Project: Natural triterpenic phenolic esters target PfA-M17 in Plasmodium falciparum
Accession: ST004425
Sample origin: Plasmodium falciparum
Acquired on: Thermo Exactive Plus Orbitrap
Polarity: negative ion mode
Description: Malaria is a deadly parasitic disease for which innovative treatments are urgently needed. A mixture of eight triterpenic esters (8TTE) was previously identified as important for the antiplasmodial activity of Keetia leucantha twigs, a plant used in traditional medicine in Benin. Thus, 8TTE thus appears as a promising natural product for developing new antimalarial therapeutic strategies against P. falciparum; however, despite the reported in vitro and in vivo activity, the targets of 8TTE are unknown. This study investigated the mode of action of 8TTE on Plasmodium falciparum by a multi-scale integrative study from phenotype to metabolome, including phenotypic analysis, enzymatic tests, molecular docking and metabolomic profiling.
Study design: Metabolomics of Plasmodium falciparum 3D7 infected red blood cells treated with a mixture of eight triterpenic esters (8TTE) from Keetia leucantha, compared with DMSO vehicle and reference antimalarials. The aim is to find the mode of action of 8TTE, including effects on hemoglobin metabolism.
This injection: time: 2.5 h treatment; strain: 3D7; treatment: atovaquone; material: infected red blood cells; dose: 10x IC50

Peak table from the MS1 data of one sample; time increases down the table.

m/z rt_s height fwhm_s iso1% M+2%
149.045 91 4.9e5 17 - -
223.019 92 2.9e6 5 - -
161.045 92 9.6e5 7 - -
401.096 93 5.0e5 11 14 -
324.082 95 1.5e6 11 9 -
116.071 95 1.1e6 2 - -
222.014 96 2.0e6 11 - -
87.045 97 4.9e6 2 - -
116.928 97 5.6e5 13 - -
279.072 99 4.8e5 7 - -
296.134 99 2.2e6 6 12 2
299.136 99 1.5e6 6 11 -
255.132 100 3.0e6 5 11 -
376.151 100 6.6e5 7 15 5
211.000 101 1.3e6 10 5 -
280.077 101 1.1e6 8 10 -
128.071 101 8.6e5 2 - -
214.048 101 4.9e5 8 9 7
271.021 102 9.1e5 9 8 -
497.185 102 6.2e5 7 - -
267.132 105 6.1e5 6 14 -
129.074 106 1.5e6 7 3 -
210.074 106 4.7e6 7 9 1
292.077 107 9.8e5 8 - -
87.045 108 4.7e6 2 - -
87.045 109 4.8e6 3 - -
96.969 111 6.4e5 26 - -
173.092 112 8.8e5 7 9 -
87.045 112 4.6e6 2 - -
168.066 113 1.7e6 4 - -
87.045 115 4.8e6 2 - -
156.990 117 2.4e6 30 - -
168.066 117 3.1e6 9 9 1
320.996 117 6.9e5 26 - -
96.969 118 6.5e5 11 - -
305.022 118 3.7e6 23 9 2
238.993 118 5.9e5 40 9 7
169.047 118 5.0e5 19 7 -
387.025 119 1.3e6 17 - -
87.045 120 5.0e6 8 - -
312.049 123 1.4e6 7 10 5
394.051 123 5.3e5 7 12 5
319.075 123 7.0e5 5 10 9
96.969 125 6.1e5 4 - -
87.045 126 4.9e6 7 - -
409.098 127 1.1e6 19 - -
149.046 127 5.3e5 4 - -
87.045 129 4.9e6 4 - -
253.085 130 3.1e6 4 9 4
335.088 130 5.3e5 4 11 4
87.045 131 4.8e6 3 - -
116.928 133 1.3e6 32 - -
96.969 133 7.0e5 8 - -
217.118 135 6.0e5 13 11 -
156.990 136 1.9e6 10 - -
387.116 137 4.6e6 19 13 2
116.928 137 1.5e6 3 - -
116.928 139 1.4e6 3 - -
87.045 141 5.0e6 3 - -
156.990 144 1.7e6 4 - -
116.928 145 1.6e6 6 - -
217.002 146 1.4e6 22 7 1
96.969 146 7.5e5 9 - -
201.025 146 5.0e5 49 8 14
155.001 146 6.5e5 68 - -
116.928 147 1.5e6 2 - -
217.002 147 1.4e6 5 7 -
96.969 147 7.0e5 5 - -
130.087 148 1.6e6 2 - -
131.090 151 3.7e6 2 - -
294.092 152 9.3e5 16 11 -
365.165 152 4.9e5 9 15 -
333.048 153 9.7e5 5 13 -
96.969 153 7.0e5 8 - -
228.063 154 6.2e5 12 10 -
436.239 154 6.1e5 6 19 -
261.181 155 2.0e6 5 11 -
226.074 155 1.1e6 8 6 3
203.067 155 9.9e5 5 - -
87.045 157 4.5e6 5 - -
223.019 157 8.4e5 5 - -
217.002 158 8.4e5 7 - -
87.045 159 4.2e6 2 - -
203.067 159 1.5e6 7 - -
223.019 160 1.3e6 7 - -
96.969 160 7.2e5 5 - -
174.956 161 1.1e6 71 - -
87.045 165 4.5e6 4 - -
150.041 166 2.0e6 6 6 -
96.969 166 7.2e5 4 - -
87.045 167 4.4e6 3 - -
132.091 167 5.7e5 8 9 -
261.181 168 2.6e6 6 13 -
226.074 168 1.2e6 6 7 4
260.088 168 4.7e5 8 11 -
87.045 168 4.1e6 3 - -
233.077 169 6.5e5 8 10 -
87.045 169 4.5e6 2 - -
181.069 169 4.1e6 3 - -
203.066 169 1.1e6 3 - -
311.160 170 2.2e6 6 18 2
333.142 170 2.0e6 7 17 1
201.124 170 5.0e5 2 - -
253.085 171 3.3e6 8 9 4
383.121 172 2.5e6 6 18 2
361.139 172 2.0e6 6 21 4
276.053 172 5.8e5 9 11 -
116.928 173 1.9e6 28 - -
203.067 173 1.6e6 6 8 -
201.124 173 1.4e6 4 9 -
219.061 173 1.2e6 5 - -
246.072 173 7.0e5 8 - -
262.069 174 2.0e6 9 13 1
87.045 176 4.6e6 12 - -
135.031 176 1.3e6 2 - -
96.969 176 7.0e5 15 - -
146.045 177 2.5e6 2 - -
135.031 177 2.5e6 3 - -
217.002 177 1.3e6 10 7 2
223.019 177 9.1e5 9 7 -
156.990 177 7.6e5 18 - -
217.033 180 1.2e6 5 8 -
168.027 180 7.5e5 3 - -
116.928 181 2.0e6 9 - -
228.048 182 2.2e6 11 9 2
304.065 182 9.7e5 5 12 -
160.935 182 4.9e5 19 - -
168.027 182 9.8e5 5 6 2
160.935 183 5.0e5 4 - -
102.056 183 1.0e6 4 - -
337.062 183 9.8e5 14 12 -
174.956 185 7.9e5 26 - -
87.045 186 4.4e6 5 - -
484.114 187 5.3e5 14 - -
147.042 188 7.1e5 6 - -
87.045 189 4.2e6 5 - -
129.038 190 8.3e5 3 - -
331.054 191 6.3e5 23 - -
102.056 192 2.5e6 7 - -
245.970 192 9.5e5 21 - -
146.021 192 6.6e5 3 8 -
146.070 192 4.9e5 3 11 -
146.068 193 6.1e5 11 9 -
146.036 193 1.0e6 2 6 12
146.094 193 1.0e6 7 - -
244.022 193 9.2e5 28 8 -
146.031 193 5.8e5 4 10 -
146.042 194 3.5e6 5 - -
146.042 194 2.9e6 10 - -
146.057 194 1.2e6 6 7 38
145.997 194 1.1e6 3 7 -
146.035 195 7.9e5 3 - -
146.063 195 7.5e5 8 8 -
119.034 195 5.5e5 89 7 -
129.038 195 1.2e6 7 14 -
243.097 196 3.7e6 10 12 1
102.056 196 3.1e6 7 4 -
87.045 197 5.0e6 9 - -
146.094 198 1.1e6 6 5 -
145.794 198 6.7e5 7 - -
87.045 199 4.8e6 4 - -
116.928 199 1.4e6 15 - -
102.056 199 3.1e6 5 - -
87.045 201 4.2e6 3 - -
146.032 202 8.4e5 3 - -
398.116 204 1.2e6 10 15 2
87.045 204 4.1e6 2 - -
373.208 204 1.4e6 8 18 1
87.045 205 4.0e6 2 - -
141.016 206 3.6e6 7 - -
217.002 208 8.2e5 5 - -
87.045 209 3.9e6 3 - -
147.048 211 3.6e6 4 - -
228.048 211 2.4e6 16 8 1
168.027 211 1.0e6 16 6 -
141.016 212 4.4e6 7 - -
87.045 212 3.9e6 2 - -
130.087 214 5.8e5 28 - -
250.030 214 5.6e5 13 8 -
87.045 214 4.3e6 3 - -
128.035 214 2.0e6 6 - -
174.956 214 7.1e5 43 - -
87.045 215 4.0e6 6 - -
87.045 216 4.3e6 2 - -
132.030 216 1.0e6 2 - -
223.019 217 6.7e5 14 6 -
87.045 217 4.3e6 3 - -
96.969 217 6.0e5 23 - -
156.990 217 5.1e5 22 - -
217.002 218 1.6e6 18 7 1
237.087 218 1.1e6 6 12 -
155.001 218 7.2e5 29 2 4
201.025 218 4.9e5 23 - -
137.040 220 1.0e6 3 - -
87.045 221 4.3e6 8 - -
115.003 223 6.7e5 4 - -
88.040 225 1.6e6 5 - -
214.032 226 2.1e6 20 7 -
87.045 227 4.0e6 2 - -
137.040 229 3.6e6 4 - -
